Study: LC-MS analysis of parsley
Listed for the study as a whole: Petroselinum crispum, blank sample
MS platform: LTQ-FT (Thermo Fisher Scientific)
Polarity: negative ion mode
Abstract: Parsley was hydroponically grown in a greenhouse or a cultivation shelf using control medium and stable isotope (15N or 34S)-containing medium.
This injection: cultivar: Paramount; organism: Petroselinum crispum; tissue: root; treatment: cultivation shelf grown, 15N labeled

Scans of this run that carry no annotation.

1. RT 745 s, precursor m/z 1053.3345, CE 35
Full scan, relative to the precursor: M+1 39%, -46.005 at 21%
m/z:
800.5997
INTENSITY:
999

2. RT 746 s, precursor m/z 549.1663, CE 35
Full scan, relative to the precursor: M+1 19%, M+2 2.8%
m/z:
503.5822, 504.3433
INTENSITY:
232, 999

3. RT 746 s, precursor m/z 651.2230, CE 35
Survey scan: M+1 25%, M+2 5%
m/z:
503.2492, 504.3135
INTENSITY:
999, 13

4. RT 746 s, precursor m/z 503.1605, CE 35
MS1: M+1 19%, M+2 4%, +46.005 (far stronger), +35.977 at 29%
m/z:
142.9904, 149.0269, 160.9854, 179.0326, 221.0450, 249.0779, 262.2118, 262.9091, 323.1497, 341.2430, 485.2578
INTENSITY:
14, 12, 55, 251, 270, 190, 28, 101, 999, 139, 17

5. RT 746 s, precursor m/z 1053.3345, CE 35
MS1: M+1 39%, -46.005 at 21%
m/z:
742.9005
INTENSITY:
999

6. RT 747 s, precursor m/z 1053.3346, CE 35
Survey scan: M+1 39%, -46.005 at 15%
m/z:
989.9409
INTENSITY:
999

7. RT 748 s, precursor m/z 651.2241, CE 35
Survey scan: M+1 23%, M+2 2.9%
m/z:
503.2505
INTENSITY:
999

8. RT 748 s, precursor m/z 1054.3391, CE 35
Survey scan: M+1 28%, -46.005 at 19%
m/z:
386.3345
INTENSITY:
999

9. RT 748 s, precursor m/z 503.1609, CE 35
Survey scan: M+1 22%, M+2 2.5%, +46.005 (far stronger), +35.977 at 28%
m/z:
142.9280, 160.9512, 178.9862, 221.1227, 249.1057, 262.7679, 323.1496, 341.2001, 485.1824
INTENSITY:
18, 33, 240, 272, 137, 104, 999, 98, 22

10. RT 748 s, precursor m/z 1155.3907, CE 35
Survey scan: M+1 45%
m/z:
806.1768
INTENSITY:
999

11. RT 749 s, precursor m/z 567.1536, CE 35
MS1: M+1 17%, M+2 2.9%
m/z:
241.1363, 325.1226, 405.0151, 503.1804
INTENSITY:
19, 138, 103, 999

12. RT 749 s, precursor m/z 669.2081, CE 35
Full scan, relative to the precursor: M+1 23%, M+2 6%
m/z:
262.8887, 341.0393, 503.2323
INTENSITY:
41, 57, 999

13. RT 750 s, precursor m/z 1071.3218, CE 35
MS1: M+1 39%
m/z:
715.2200
INTENSITY:
999

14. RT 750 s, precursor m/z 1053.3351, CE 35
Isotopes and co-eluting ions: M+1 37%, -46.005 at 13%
m/z:
990.6404
INTENSITY:
999

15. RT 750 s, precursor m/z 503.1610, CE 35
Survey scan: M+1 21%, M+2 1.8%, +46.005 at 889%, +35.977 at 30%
m/z:
143.1256, 160.9641, 178.9430, 221.1076, 249.0830, 262.7947, 323.1509, 341.1792, 485.0488
INTENSITY:
14, 57, 198, 275, 201, 109, 999, 108, 11

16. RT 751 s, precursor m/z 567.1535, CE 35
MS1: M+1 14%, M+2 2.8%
m/z:
325.1255, 405.2031, 503.1985, 523.2178
INTENSITY:
17, 83, 999, 10

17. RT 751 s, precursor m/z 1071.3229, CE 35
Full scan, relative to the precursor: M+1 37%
m/z:
758.0292
INTENSITY:
999

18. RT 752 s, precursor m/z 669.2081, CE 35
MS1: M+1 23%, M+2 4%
m/z:
322.0081, 489.1088, 503.2936, 639.4393
INTENSITY:
31, 108, 999, 121

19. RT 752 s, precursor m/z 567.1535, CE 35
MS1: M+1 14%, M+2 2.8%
m/z:
323.0654, 324.1606, 324.8856, 326.2057, 383.2715, 405.3373, 406.3791, 503.3925, 504.2833
INTENSITY:
19, 36, 14, 14, 17, 61, 12, 486, 999

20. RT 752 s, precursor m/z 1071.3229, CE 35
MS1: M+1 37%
m/z:
503.3467
INTENSITY:
999

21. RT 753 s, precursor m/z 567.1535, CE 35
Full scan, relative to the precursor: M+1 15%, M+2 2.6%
m/z:
325.1324, 405.0905, 503.2143
INTENSITY:
21, 51, 999

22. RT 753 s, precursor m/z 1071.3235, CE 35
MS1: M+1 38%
m/z:
610.0448, 1053.5027
INTENSITY:
892, 999

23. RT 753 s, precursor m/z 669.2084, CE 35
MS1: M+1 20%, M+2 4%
m/z:
485.2025, 503.0571, 514.9881, 567.4822
INTENSITY:
37, 999, 159, 285

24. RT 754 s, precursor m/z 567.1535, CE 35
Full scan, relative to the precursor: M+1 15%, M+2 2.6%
m/z:
325.1492, 405.2081, 406.3321, 503.1938, 504.2610
INTENSITY:
19, 48, 52, 308, 999

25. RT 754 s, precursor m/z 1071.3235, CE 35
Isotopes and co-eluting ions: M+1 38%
m/z:
549.8667, 970.7369
INTENSITY:
677, 999

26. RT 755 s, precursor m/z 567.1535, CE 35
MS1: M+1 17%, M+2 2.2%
m/z:
388.1421, 404.9655, 406.1957, 503.2568, 504.2675
INTENSITY:
20, 19, 119, 35, 999

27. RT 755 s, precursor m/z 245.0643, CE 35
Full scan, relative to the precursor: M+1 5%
m/z:
78.8851, 152.9798, 170.9311, 197.8622, 208.9706
INTENSITY:
24, 999, 117, 101, 66

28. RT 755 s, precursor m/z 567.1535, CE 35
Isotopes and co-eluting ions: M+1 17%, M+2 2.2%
m/z:
326.2668, 327.0220, 405.3208, 406.0417, 407.1279, 467.0740, 470.7578, 503.1539, 504.2584, 505.2347
INTENSITY:
65, 23, 52, 100, 68, 10, 25, 36, 981, 999

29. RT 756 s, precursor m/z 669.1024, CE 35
m/z:
484.0373, 485.1550, 503.3179, 541.4755, 604.3537
INTENSITY:
101, 999, 455, 90, 150

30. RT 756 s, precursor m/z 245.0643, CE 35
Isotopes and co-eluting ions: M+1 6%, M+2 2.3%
m/z:
152.9792, 170.9305, 172.9752, 178.9715, 197.9849, 199.0267, 201.1763, 209.1149, 227.1825
INTENSITY:
999, 52, 32, 19, 66, 22, 28, 40, 21

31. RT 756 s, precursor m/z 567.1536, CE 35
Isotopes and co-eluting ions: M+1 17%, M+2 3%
m/z:
179.0287, 324.0944, 326.0349, 405.4344, 406.3710, 407.2261, 503.5674, 504.3604, 505.3735
INTENSITY:
19, 32, 17, 83, 62, 55, 266, 999, 930

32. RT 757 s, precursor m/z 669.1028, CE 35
m/z:
323.2469, 325.3808, 327.2423, 485.1713, 503.4504, 531.4080, 567.4073, 651.3527
INTENSITY:
355, 169, 153, 159, 999, 122, 415, 208

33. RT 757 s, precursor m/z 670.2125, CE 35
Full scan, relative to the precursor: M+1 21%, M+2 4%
m/z:
534.5466
INTENSITY:
999

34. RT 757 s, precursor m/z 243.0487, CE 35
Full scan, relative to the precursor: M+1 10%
m/z:
182.1848, 195.8892
INTENSITY:
647, 999

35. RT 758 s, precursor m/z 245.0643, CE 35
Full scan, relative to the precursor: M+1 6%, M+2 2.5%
m/z:
79.0362, 147.0822, 152.9273, 165.1033, 197.7979, 199.0303, 209.0376, 216.1695, 217.0060, 226.7745
INTENSITY:
38, 28, 999, 66, 353, 48, 34, 52, 62, 101

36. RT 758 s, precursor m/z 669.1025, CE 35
m/z:
485.4552, 503.3185, 533.2230, 544.9661, 567.3799, 604.3013, 604.9061
INTENSITY:
417, 658, 104, 114, 999, 91, 148

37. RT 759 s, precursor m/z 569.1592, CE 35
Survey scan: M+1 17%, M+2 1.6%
m/z:
325.0367, 327.0947, 404.9642, 406.2702, 407.1806, 503.3881, 504.2507, 505.3741
INTENSITY:
26, 17, 138, 65, 22, 85, 999, 503

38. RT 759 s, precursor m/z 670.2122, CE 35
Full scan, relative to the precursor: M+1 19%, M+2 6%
m/z:
326.0683, 394.3900, 467.3322, 504.5824, 516.4984, 606.7592, 636.4871
INTENSITY:
200, 360, 999, 99, 423, 228, 665

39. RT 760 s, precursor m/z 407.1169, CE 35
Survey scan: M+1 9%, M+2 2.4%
m/z:
160.9645, 309.2459, 318.1725, 343.2553
INTENSITY:
22, 78, 18, 999

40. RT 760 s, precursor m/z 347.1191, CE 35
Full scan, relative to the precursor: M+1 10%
m/z:
149.0661, 165.1107, 245.2000, 257.0365, 275.1496, 281.2214, 283.0405, 301.1086, 311.1815, 329.0203
INTENSITY:
57, 47, 19, 41, 38, 36, 174, 14, 30, 999

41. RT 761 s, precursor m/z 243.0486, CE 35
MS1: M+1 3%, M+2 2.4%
m/z:
168.9908, 181.1099, 195.9899, 197.0949, 198.9246, 200.0839
INTENSITY:
317, 999, 743, 966, 926, 365

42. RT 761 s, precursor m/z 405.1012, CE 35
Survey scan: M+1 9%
m/z:
161.1105, 164.9283, 181.1657, 221.2330, 238.9794, 250.7331, 301.1322, 307.2067, 315.1927, 317.2346, 326.9658, 341.1384, 360.8827, 387.1637
INTENSITY:
75, 999, 43, 125, 320, 290, 79, 136, 231, 649, 132, 127, 144, 242

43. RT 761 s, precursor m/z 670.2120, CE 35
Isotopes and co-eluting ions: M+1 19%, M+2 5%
m/z:
324.3983, 325.2238, 463.8262, 532.3228
INTENSITY:
416, 999, 341, 467

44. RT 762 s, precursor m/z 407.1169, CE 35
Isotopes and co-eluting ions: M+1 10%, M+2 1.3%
m/z:
185.0642, 308.8044, 334.9448, 343.2357, 371.1690
INTENSITY:
16, 15, 17, 999, 55

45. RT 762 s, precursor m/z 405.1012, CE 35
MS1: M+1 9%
m/z:
161.0951, 165.0549, 177.1157, 179.0838, 239.2175, 256.8510, 262.9370, 301.0034, 307.0450, 317.2226, 323.0812, 341.0563, 360.8748, 387.0136
INTENSITY:
158, 999, 75, 189, 169, 107, 217, 85, 330, 550, 272, 179, 92, 198

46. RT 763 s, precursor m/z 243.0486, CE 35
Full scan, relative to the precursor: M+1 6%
m/z:
142.9719, 153.1817, 171.1263, 179.1689, 195.9455, 225.2794
INTENSITY:
158, 168, 278, 189, 999, 501

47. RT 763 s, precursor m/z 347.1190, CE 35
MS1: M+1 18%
m/z:
165.0223, 175.1092, 197.1989, 245.2026, 257.0952, 259.1019, 275.0816, 276.1130, 283.0240, 301.0731, 303.1813, 311.0613, 316.7201, 329.0741
INTENSITY:
291, 22, 16, 292, 49, 30, 29, 30, 536, 28, 40, 37, 22, 999

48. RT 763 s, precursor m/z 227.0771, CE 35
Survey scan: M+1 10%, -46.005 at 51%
m/z:
181.0034
INTENSITY:
999

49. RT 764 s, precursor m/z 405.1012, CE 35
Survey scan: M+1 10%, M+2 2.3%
m/z:
160.9567, 165.0788, 167.1135, 179.1248, 211.2416, 220.9092, 237.1348, 277.2547, 317.2347, 323.2287, 341.0724, 343.3147, 386.1648, 387.1319
INTENSITY:
403, 999, 543, 610, 102, 167, 69, 105, 397, 156, 706, 158, 144, 166

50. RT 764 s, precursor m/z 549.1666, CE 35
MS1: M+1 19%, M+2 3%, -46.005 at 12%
m/z:
180.1125, 204.7608, 265.0686, 280.8773, 325.2979, 367.2696, 369.1234, 421.1266, 423.1807, 461.3039, 503.4940, 531.3362
INTENSITY:
165, 210, 164, 88, 322, 813, 223, 534, 208, 462, 489, 999

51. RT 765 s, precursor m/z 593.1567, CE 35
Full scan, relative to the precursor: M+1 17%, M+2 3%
m/z:
204.9937, 241.9463, 251.1558, 431.1573, 473.1857, 491.3098, 495.2886, 503.2803, 504.4844, 529.3171, 547.1218, 549.2850, 575.0887
INTENSITY:
29, 110, 53, 447, 26, 96, 124, 999, 104, 35, 88, 46, 98

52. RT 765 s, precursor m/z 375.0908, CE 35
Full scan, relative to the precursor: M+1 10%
m/z:
149.0638, 159.1297, 164.8344, 171.1551, 208.8289, 259.0324, 277.0721, 279.9417, 293.2827, 309.0657, 331.0648, 339.0048, 357.0351
INTENSITY:
77, 86, 329, 119, 287, 136, 999, 166, 163, 239, 135, 390, 464

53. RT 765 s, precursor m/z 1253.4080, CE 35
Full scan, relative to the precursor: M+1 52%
m/z:
383.3051, 454.9929, 545.2400, 546.3098, 634.9563, 677.3007, 678.3966, 718.9105, 736.9567, 839.0365, 965.2294, 1007.3868, 1024.9891
INTENSITY:
22, 111, 503, 17, 24, 999, 21, 55, 75, 14, 19, 10, 18

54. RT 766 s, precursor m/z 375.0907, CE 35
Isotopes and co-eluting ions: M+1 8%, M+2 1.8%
m/z:
160.8788, 181.1132, 194.9880, 237.1479, 244.8716, 288.6973, 292.9549, 311.0693, 352.8803, 357.0057
INTENSITY:
170, 181, 393, 188, 142, 114, 999, 874, 186, 243

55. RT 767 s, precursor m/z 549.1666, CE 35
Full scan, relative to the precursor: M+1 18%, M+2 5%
m/z:
325.0370, 367.1579, 443.0525, 503.5417
INTENSITY:
999, 280, 283, 78

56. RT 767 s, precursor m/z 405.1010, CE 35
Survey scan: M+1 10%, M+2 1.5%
m/z:
243.1186, 318.1268, 342.5692
INTENSITY:
999, 684, 896

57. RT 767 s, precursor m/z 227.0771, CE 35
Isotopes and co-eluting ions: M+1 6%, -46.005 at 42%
m/z:
96.8028, 181.0980
INTENSITY:
13, 999

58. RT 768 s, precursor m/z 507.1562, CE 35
m/z:
164.9564, 409.2029
INTENSITY:
999, 11

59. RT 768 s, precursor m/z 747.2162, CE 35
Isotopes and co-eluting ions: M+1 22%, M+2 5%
m/z:
243.0786, 397.3966, 403.3762, 405.2932, 596.9747, 673.1601, 703.6924, 717.7566
INTENSITY:
108, 193, 96, 226, 999, 883, 787, 216

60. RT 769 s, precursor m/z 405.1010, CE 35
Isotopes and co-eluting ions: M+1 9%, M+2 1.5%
m/z:
272.2180, 341.0732
INTENSITY:
459, 999

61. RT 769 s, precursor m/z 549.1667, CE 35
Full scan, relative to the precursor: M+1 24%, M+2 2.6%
m/z:
207.0930, 503.3727
INTENSITY:
526, 999

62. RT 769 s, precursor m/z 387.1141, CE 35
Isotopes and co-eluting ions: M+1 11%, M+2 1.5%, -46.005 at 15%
m/z:
341.1679
INTENSITY:
999

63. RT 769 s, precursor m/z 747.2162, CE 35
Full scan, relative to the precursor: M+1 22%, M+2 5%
m/z:
331.3914, 384.9727, 405.1905, 448.3270, 528.3234, 576.2927, 581.3339, 641.9791, 646.0005, 703.5615, 729.1870
INTENSITY:
467, 411, 999, 191, 280, 258, 167, 115, 68, 146, 117

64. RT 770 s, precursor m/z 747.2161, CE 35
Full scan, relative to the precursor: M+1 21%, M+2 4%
m/z:
659.2438, 703.7156
INTENSITY:
999, 669

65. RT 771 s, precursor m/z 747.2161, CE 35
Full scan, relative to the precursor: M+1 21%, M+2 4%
m/z:
406.1858, 704.4014, 713.1010, 729.8819
INTENSITY:
383, 999, 630, 636

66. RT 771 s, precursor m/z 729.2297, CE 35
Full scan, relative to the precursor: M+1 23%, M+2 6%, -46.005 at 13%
m/z:
386.0603, 387.1190, 502.6987, 503.4501, 587.1329, 665.2885
INTENSITY:
480, 140, 197, 141, 501, 999

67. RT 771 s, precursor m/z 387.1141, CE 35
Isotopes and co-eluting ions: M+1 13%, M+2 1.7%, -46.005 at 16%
m/z:
341.1409
INTENSITY:
999

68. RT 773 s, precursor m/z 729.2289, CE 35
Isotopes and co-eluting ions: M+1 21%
m/z:
407.0418, 545.2453, 605.3773, 665.4946, 709.6102
INTENSITY:
147, 246, 139, 999, 112

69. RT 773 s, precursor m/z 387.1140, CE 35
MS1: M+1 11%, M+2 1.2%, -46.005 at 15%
m/z:
341.1850
INTENSITY:
999

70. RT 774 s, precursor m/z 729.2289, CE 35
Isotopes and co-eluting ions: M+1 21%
m/z:
545.2459, 587.3766, 665.2745, 666.3141
INTENSITY:
128, 380, 92, 999

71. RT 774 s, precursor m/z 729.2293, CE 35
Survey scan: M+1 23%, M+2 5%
m/z:
251.1808, 355.3699, 665.3642
INTENSITY:
93, 999, 955

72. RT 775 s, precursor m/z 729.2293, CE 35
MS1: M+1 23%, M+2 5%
m/z:
666.2023, 684.0098
INTENSITY:
672, 999

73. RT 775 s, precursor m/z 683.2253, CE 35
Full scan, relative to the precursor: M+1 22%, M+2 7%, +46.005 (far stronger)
m/z:
341.1757
INTENSITY:
999

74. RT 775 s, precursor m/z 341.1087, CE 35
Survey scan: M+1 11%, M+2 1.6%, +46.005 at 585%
m/z:
100.9943, 112.9600, 118.9722, 124.9779, 130.9182, 143.0406, 148.8772, 160.9137, 178.9473, 280.8973
INTENSITY:
66, 199, 179, 19, 49, 310, 69, 186, 999, 65

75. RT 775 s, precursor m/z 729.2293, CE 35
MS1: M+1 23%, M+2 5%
m/z:
552.4346, 666.6369, 667.7129, 712.1522
INTENSITY:
29, 98, 135, 999

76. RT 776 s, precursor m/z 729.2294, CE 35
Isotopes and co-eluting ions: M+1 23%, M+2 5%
m/z:
349.0390, 387.3470, 665.2494, 682.9092
INTENSITY:
392, 144, 999, 579

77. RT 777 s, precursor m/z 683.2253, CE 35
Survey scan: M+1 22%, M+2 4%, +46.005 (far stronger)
m/z:
341.1617
INTENSITY:
999

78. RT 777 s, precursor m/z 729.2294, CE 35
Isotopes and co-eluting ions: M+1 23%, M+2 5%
m/z:
397.4059, 712.1590
INTENSITY:
145, 999

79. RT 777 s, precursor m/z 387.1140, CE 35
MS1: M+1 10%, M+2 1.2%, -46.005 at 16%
m/z:
341.1701, 342.2325
INTENSITY:
109, 999

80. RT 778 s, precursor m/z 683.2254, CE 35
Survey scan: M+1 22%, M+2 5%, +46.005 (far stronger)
m/z:
341.1479
INTENSITY:
999

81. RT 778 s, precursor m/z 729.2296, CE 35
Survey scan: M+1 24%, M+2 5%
m/z:
692.1979, 712.1785
INTENSITY:
147, 999

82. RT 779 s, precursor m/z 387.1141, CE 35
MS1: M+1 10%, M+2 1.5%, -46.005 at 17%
m/z:
341.2771, 342.1703
INTENSITY:
101, 999

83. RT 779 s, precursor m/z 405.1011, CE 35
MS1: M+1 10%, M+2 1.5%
m/z:
244.1717, 332.7256, 342.0316, 342.7924, 343.3951
INTENSITY:
349, 999, 351, 333, 859

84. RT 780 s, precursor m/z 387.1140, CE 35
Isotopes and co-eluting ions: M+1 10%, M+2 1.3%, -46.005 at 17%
m/z:
341.0886, 342.1546
INTENSITY:
79, 999

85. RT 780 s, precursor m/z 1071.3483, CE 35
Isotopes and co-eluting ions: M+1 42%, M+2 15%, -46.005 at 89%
m/z:
411.9468, 548.0562, 840.1842
INTENSITY:
999, 369, 964

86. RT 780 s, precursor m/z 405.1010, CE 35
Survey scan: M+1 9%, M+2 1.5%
m/z:
243.1652, 245.0661, 317.3599, 341.2232
INTENSITY:
214, 999, 275, 403

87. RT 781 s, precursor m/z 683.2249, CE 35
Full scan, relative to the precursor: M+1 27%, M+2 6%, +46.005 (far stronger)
m/z:
282.2182, 341.1169, 342.1991
INTENSITY:
14, 999, 778

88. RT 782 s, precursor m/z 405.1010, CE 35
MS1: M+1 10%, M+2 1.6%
m/z:
244.0947, 343.1656
INTENSITY:
252, 999

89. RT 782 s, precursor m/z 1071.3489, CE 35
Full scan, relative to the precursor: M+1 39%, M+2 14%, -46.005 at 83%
m/z:
438.9579, 504.8540, 860.1938, 940.2158
INTENSITY:
218, 999, 396, 150

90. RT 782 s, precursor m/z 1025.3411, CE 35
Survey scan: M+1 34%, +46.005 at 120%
m/z:
1005.9663
INTENSITY:
999

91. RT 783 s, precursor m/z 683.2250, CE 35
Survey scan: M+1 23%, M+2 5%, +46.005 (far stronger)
m/z:
341.1556, 342.2802
INTENSITY:
962, 999
